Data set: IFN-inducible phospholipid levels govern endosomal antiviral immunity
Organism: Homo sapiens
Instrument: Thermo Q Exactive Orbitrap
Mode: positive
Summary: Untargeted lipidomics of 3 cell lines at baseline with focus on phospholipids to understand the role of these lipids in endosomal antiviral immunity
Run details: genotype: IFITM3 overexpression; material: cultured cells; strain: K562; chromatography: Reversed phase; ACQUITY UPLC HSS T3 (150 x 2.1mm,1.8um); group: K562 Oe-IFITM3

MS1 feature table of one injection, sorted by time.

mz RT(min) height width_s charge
284.8698 13.53 7.9e4 5 -
220.0195 13.53 6.6e4 4 -
205.1912 13.53 5.4e4 6 -
180.8944 13.53 4.9e4 5 -
249.8981 13.53 4.0e4 5 -
242.0013 13.53 3.7e4 4 -
264.8458 13.53 2.8e4 7 -
183.9651 13.53 2.6e4 4 -
198.0375 13.53 2.0e4 3 -
220.8871 13.53 1.9e4 5 -
184.9775 13.53 1.9e4 3 -
346.8853 13.53 1.9e4 5 -
132.1230 13.53 1.7e4 7 -
257.9328 13.53 1.5e4 3 -
244.9468 13.53 1.3e4 5 -
791.5609 13.53 1.2e4 8 -
382.8371 13.53 1.1e4 5 -
289.8906 13.53 1.1e4 5 -
204.9132 13.53 7.7e4 7 -
262.8881 13.53 6.4e4 5 -
144.9276 13.53 5.9e4 15 -
191.1755 13.53 2.0e4 5 -
210.1350 13.53 1.2e4 11 -
422.8847 13.53 1.1e4 11 -
266.8919 13.53 9.7e3 7 -
306.8518 13.55 7.3e4 7 -
319.8955 13.55 2.0e4 9 -
286.9164 13.55 2.0e4 7 -
292.9596 13.55 1.7e4 15 -
292.8762 13.55 1.6e4 13 -
404.8186 13.55 1.3e4 4 -
242.9621 13.55 1.3e4 5 -
210.9567 13.55 1.2e4 9 -
398.9238 13.55 1.2e4 18 -
348.3666 13.55 1.0e4 7 -
590.4253 13.55 9.9e3 5 -
290.2692 13.55 9.5e3 7 -
341.3052 13.55 8.7e3 19 -
286.8585 13.55 7.4e3 3 -
168.9462 13.56 5.0e4 13 -
270.8849 13.56 4.8e4 6 -
310.8773 13.56 3.3e4 6 -
333.3474 13.56 2.6e4 15 -
376.8490 13.56 1.8e4 7 -
352.8879 13.56 1.4e4 6 -
188.2122 13.56 9.1e3 8 -
346.8442 13.56 9.0e3 4 -
368.9191 13.56 8.1e3 4 -
250.9491 13.58 2.2e4 12 -
231.2184 13.58 1.5e4 9 -
250.8919 13.58 1.3e4 14 -
326.8201 13.58 1.2e4 4 -
160.9015 13.58 9.7e3 13 -
231.2515 13.59 2.4e4 24 -
593.9420 13.59 1.6e4 4 -
304.8385 13.59 1.2e4 5 -
296.9183 13.59 1.2e4 13 -
245.2339 13.59 1.1e4 7 -
198.1604 13.59 1.0e4 12 -
266.1730 13.59 8.8e3 7 -
176.1185 13.59 8.4e3 18 -
230.8542 13.59 7.7e3 6 -
374.9629 13.59 6.3e3 6 -
274.9103 13.61 9.8e4 11 -
184.8891 13.61 5.3e4 16 -
340.8827 13.61 4.5e4 16 -
316.9207 13.61 4.1e4 16 -
252.2282 13.61 3.6e4 24 -
162.9071 13.61 2.2e4 16 -
380.8749 13.61 1.8e4 9 -
318.9004 13.61 1.5e4 11 -
132.0965 13.61 1.4e4 11 -
160.1445 13.61 9.4e3 9 -
446.8461 13.61 8.4e3 9 -
424.8642 13.61 7.8e3 9 -
304.8998 13.61 7.1e3 9 -
179.1545 13.61 6.9e3 38 -
185.8893 13.61 6.5e3 9 -
224.8816 13.62 2.4e4 13 -
266.2439 13.62 2.3e4 24 -
184.1809 13.62 2.0e4 15 -
202.2280 13.62 1.9e4 9 -
218.1865 13.62 1.9e4 9 -
290.8534 13.62 1.4e4 9 -
290.8845 13.62 1.3e4 14 -
402.8827 13.62 1.3e4 11 -
356.9136 13.62 1.1e4 9 -
359.8879 13.62 9.8e3 9 -
249.2430 13.62 9.5e3 4 -
330.8461 13.62 8.8e3 7 -
147.1623 13.62 8.7e3 7 -
332.9522 13.62 8.5e3 11 -
206.0554 13.62 7.4e3 13 -
182.1654 13.62 7.1e3 15 -
220.2021 13.62 6.9e3 9 -
356.8561 13.62 6.8e3 9 -
232.9122 13.62 5.9e3 9 -
168.1578 13.62 5.8e3 37 -
213.2076 13.64 6.4e4 9 1
129.1389 13.64 5.4e4 11 -
